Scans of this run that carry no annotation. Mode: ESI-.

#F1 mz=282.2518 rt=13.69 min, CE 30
Dominant (60-100%):
282.2524
Minor (5-25%):
66.4350, 92.8206, 221.4137, 236.0065

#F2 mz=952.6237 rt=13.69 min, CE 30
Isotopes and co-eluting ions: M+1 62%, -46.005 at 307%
Dominant (60-100%):
141.0170
Minor (5-25%):
125.9122, 151.0325, 167.1688, 176.9330, 249.0231, 467.2125

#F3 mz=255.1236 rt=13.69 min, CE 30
Dominant (60-100%):
255.1239
Major (25-60%):
55.0198

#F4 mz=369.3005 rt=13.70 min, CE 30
Dominant (60-100%):
59.0139, 369.2986
Major (25-60%):
70.9872, 138.9011, 139.0771, 351.2924

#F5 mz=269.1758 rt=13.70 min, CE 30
Dominant (60-100%):
269.1774
Major (25-60%):
54.9845, 64.9590

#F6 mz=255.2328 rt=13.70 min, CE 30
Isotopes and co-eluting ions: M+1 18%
Dominant (60-100%):
255.2325
Trace (0-5%):
87.0087

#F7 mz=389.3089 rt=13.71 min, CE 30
Dominant (60-100%):
59.0138
Minor (5-25%):
64.5815

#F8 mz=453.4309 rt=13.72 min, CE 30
Dominant (60-100%):
59.0138, 453.4350
Major (25-60%):
56.9729, 61.9884, 408.4865, 448.0161

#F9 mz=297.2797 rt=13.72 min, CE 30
Dominant (60-100%):
297.2807
Major (25-60%):
141.9939, 155.1113, 249.1814

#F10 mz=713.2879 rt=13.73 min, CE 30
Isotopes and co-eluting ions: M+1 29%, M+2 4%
Dominant (60-100%):
277.2159
Major (25-60%):
278.2173

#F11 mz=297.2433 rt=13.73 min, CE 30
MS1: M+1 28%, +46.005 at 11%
Dominant (60-100%):
297.2437
Minor (5-25%):
59.0139

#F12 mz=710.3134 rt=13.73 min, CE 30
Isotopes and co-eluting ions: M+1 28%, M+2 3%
Dominant (60-100%):
159.8561, 296.3714, 693.6263

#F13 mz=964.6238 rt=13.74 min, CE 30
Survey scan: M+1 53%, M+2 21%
Dominant (60-100%):
141.0168
Minor (5-25%):
305.2504, 828.7514
Trace (0-5%):
209.0889, 913.0079

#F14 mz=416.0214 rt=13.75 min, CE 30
Dominant (60-100%):
59.0138
Minor (5-25%):
157.8618, 184.7073, 232.6865, 306.7372

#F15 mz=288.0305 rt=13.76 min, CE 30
Dominant (60-100%):
59.0138
Minor (5-25%):
203.9726, 227.9738
Trace (0-5%):
185.9627, 228.9801

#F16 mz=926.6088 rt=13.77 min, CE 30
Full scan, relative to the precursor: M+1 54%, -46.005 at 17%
Dominant (60-100%):
141.0163
Minor (5-25%):
301.1316, 349.3228

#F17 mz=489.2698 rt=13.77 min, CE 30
Dominant (60-100%):
59.0139
Major (25-60%):
99.0452, 143.0708, 489.2743

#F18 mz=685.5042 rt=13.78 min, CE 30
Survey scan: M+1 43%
Dominant (60-100%):
82.7893, 156.1748, 164.5305, 332.7947

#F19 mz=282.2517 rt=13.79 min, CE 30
Dominant (60-100%):
282.2523
Minor (5-25%):
50.9785, 53.8530, 65.5556, 85.8667, 94.4303, 122.1993, 123.7568

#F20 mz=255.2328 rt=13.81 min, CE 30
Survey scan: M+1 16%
Dominant (60-100%):
255.2325
Trace (0-5%):
87.0086

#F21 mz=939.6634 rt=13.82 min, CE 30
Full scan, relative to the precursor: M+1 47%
Dominant (60-100%):
939.6646
Trace (0-5%):
101.0844, 111.0925, 154.0274, 174.0947

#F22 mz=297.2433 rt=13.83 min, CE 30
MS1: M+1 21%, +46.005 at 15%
Dominant (60-100%):
297.2442
Trace (0-5%):
59.0140

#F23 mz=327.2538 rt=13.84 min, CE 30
Dominant (60-100%):
327.2566
Major (25-60%):
59.0140
Minor (5-25%):
93.0316, 110.9778, 272.2033, 309.2447

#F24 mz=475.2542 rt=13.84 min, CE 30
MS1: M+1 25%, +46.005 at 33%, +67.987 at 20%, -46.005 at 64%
Dominant (60-100%):
59.0138, 475.2604
Major (25-60%):
87.0085, 92.0940, 97.0666, 113.0614, 124.9551, 191.7944

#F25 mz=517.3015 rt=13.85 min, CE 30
Dominant (60-100%):
59.0139
Major (25-60%):
94.9756, 97.0659, 101.0246, 113.0609, 358.3245

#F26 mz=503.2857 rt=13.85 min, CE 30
Dominant (60-100%):
59.0137
Major (25-60%):
57.0778, 71.9458, 87.0083, 90.0717, 97.0660, 113.0614, 180.1029, 290.9521, 446.2836, 494.8892

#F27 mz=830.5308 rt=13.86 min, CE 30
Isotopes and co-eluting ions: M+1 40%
Dominant (60-100%):
301.2171
Major (25-60%):
748.5297
Minor (5-25%):
257.2281, 267.2337, 281.2497, 283.2644, 394.0827, 446.3015, 464.3126, 589.6846, 749.5361
Trace (0-5%):
156.9075, 301.1753, 302.2245, 354.2698, 735.0476

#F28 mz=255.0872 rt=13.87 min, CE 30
Dominant (60-100%):
255.2323
Minor (5-25%):
255.1966
Trace (0-5%):
255.1230, 255.1619, 255.2600

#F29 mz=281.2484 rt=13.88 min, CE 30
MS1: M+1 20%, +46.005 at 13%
Dominant (60-100%):
281.2486
Trace (0-5%):
59.3174

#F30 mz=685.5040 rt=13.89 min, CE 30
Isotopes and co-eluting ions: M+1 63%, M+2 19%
Dominant (60-100%):
73.8116, 82.6861, 86.9097, 88.2029, 89.8290, 172.6693, 181.4597, 528.5314

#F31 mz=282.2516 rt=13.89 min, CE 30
Dominant (60-100%):
282.2520
Minor (5-25%):
84.5208, 94.3839, 135.4545

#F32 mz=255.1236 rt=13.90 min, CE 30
Dominant (60-100%):
87.0089, 255.1234

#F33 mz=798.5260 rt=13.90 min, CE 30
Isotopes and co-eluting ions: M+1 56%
Dominant (60-100%):
281.2484
Major (25-60%):
267.2331, 295.2629
Minor (5-25%):
255.2326, 269.2494, 279.2336, 281.2851, 307.2644, 311.2969, 716.5205
Trace (0-5%):
184.9395, 275.8390, 393.0384

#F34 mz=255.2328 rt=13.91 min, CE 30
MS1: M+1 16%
Dominant (60-100%):
255.2323
Trace (0-5%):
87.0085

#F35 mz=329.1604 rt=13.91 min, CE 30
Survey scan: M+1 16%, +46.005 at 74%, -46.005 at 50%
Dominant (60-100%):
59.0138, 329.1629
Major (25-60%):
100.9032, 143.0720

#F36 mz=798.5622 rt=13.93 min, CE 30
Dominant (60-100%):
281.2484
Major (25-60%):
267.2328, 295.2641
Minor (5-25%):
255.2340, 267.2664, 269.2498, 279.2343, 281.2092, 281.2851, 307.2653, 716.5229, 798.5612
Trace (0-5%):
141.9677

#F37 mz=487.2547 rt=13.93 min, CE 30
Dominant (60-100%):
59.0138
Major (25-60%):
87.0087
Minor (5-25%):
226.7813, 421.7943

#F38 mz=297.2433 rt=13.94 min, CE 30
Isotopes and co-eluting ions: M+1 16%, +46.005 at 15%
Dominant (60-100%):
297.2433
Trace (0-5%):
80.9321

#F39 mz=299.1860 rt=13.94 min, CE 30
Dominant (60-100%):
59.0139, 87.0088, 299.1891
Major (25-60%):
89.9907, 113.0602, 131.0011, 191.7758

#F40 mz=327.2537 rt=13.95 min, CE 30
Dominant (60-100%):
327.2581
Major (25-60%):
59.0139
Minor (5-25%):
178.9802, 180.9891

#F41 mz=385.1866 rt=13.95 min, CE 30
Dominant (60-100%):
59.0139, 113.0606
Major (25-60%):
50.0285, 62.0266, 114.1380, 172.2206

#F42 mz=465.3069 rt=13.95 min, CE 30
Dominant (60-100%):
59.0139
Minor (5-25%):
117.9612, 152.0620

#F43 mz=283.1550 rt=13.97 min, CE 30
Dominant (60-100%):
83.0501, 283.1567

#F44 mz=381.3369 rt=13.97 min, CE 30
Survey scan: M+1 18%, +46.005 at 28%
Dominant (60-100%):
381.3344
Minor (5-25%):
65.9786, 82.9131, 92.9356

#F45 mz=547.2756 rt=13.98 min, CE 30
Dominant (60-100%):
59.0137, 97.0658, 276.1675
Major (25-60%):
66.9099, 76.0169, 87.0090, 135.0974

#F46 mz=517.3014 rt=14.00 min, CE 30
Dominant (60-100%):
59.0139
Major (25-60%):
100.1418, 110.0967, 113.0615, 164.7257, 192.7606

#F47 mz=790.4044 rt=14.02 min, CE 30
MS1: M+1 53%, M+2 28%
Dominant (60-100%):
87.7273, 111.7113, 129.7012, 135.3933, 245.9133, 289.0026, 567.3394

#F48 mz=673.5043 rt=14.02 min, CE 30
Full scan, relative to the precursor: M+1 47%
Dominant (60-100%):
125.6205, 156.3167, 204.4649, 341.9367

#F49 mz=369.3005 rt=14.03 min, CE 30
Dominant (60-100%):
369.2984
Major (25-60%):
59.0138, 82.8929
Minor (5-25%):
52.2815, 60.5153, 111.5764

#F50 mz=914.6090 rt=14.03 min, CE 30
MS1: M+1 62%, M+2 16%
Dominant (60-100%):
141.0170
Minor (5-25%):
205.2599, 281.2502, 401.6523

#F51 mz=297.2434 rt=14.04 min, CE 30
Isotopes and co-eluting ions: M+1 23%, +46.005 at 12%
Dominant (60-100%):
297.2436
Minor (5-25%):
297.2081, 297.2806
Trace (0-5%):
297.1757

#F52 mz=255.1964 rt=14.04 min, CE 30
Dominant (60-100%):
255.1973
Minor (5-25%):
87.0093

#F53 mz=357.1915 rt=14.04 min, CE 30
Dominant (60-100%):
59.0140
Major (25-60%):
57.0345, 87.0090, 100.9108, 123.9040, 139.0774, 143.0724, 167.8012, 357.1879

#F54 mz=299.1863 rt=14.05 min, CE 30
Dominant (60-100%):
59.0139, 87.0089, 299.1894
Minor (5-25%):
57.0342

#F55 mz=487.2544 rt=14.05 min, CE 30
Dominant (60-100%):
59.0139
Major (25-60%):
113.0612

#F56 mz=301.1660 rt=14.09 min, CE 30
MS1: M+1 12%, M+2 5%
Dominant (60-100%):
301.1660
Minor (5-25%):
217.0721, 285.1351
Trace (0-5%):
59.0138, 87.0086

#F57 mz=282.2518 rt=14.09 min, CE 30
Dominant (60-100%):
282.2520
Minor (5-25%):
52.4670, 70.8678, 72.4562, 83.0503, 133.3281, 162.8686

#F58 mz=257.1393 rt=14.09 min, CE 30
Dominant (60-100%):
87.0087, 257.1410
Major (25-60%):
57.0346, 73.0292, 137.0607, 153.0923, 155.0716, 205.9641

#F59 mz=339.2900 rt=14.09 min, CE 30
Dominant (60-100%):
339.2907
Minor (5-25%):
250.7680

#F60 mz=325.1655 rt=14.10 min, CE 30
Dominant (60-100%):
325.2391, 325.3131
Major (25-60%):
325.1636

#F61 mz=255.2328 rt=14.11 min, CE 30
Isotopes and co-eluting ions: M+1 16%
Dominant (60-100%):
255.2324
Trace (0-5%):
87.0086

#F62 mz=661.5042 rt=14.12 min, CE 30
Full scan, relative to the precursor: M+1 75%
Dominant (60-100%):
103.1262, 160.8961, 504.0826

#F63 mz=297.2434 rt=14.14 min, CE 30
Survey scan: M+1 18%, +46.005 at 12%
Dominant (60-100%):
297.2443
Trace (0-5%):
63.0133

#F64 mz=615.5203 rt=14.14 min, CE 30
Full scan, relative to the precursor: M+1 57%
Dominant (60-100%):
114.7418, 119.9045, 271.8095

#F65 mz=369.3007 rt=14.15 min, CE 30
Dominant (60-100%):
59.0138, 369.2969
Major (25-60%):
88.0893, 289.7305, 305.9254

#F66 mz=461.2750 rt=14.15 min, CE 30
Dominant (60-100%):
59.0137
Major (25-60%):
113.0606
Minor (5-25%):
57.0346, 97.0654

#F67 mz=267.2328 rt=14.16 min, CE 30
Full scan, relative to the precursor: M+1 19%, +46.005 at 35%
Dominant (60-100%):
267.2325
Minor (5-25%):
64.9445, 99.2803

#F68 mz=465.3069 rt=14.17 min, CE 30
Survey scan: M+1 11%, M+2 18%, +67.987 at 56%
Dominant (60-100%):
59.0138
Minor (5-25%):
62.9384, 97.0659, 190.0907

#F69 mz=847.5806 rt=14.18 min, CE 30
Dominant (60-100%):
267.2329, 268.2374, 296.2682
Major (25-60%):
269.2377, 295.2644, 297.2696, 303.2348, 773.5771
Minor (5-25%):
103.0905, 212.0705, 243.2518, 311.9530, 645.3645, 772.5679

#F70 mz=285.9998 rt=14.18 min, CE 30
Dominant (60-100%):
59.0138

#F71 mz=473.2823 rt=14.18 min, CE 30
Dominant (60-100%):
473.2826
Major (25-60%):
59.0138
Minor (5-25%):
87.0088, 148.1749
Trace (0-5%):
213.0666

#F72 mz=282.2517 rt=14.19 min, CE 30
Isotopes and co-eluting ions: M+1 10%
Dominant (60-100%):
282.2518
Minor (5-25%):
56.9701, 57.8375, 86.2662, 99.5470, 122.8947, 134.3931

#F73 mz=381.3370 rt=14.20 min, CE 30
Dominant (60-100%):
65.1821, 154.3984

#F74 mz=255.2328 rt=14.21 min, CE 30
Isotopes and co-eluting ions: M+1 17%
Dominant (60-100%):
255.2325
Trace (0-5%):
87.0085

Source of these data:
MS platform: Thermo Orbitrap ID-X Tribrid
Method: negative mode lipidomics, C18
Run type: pooled QC
Sample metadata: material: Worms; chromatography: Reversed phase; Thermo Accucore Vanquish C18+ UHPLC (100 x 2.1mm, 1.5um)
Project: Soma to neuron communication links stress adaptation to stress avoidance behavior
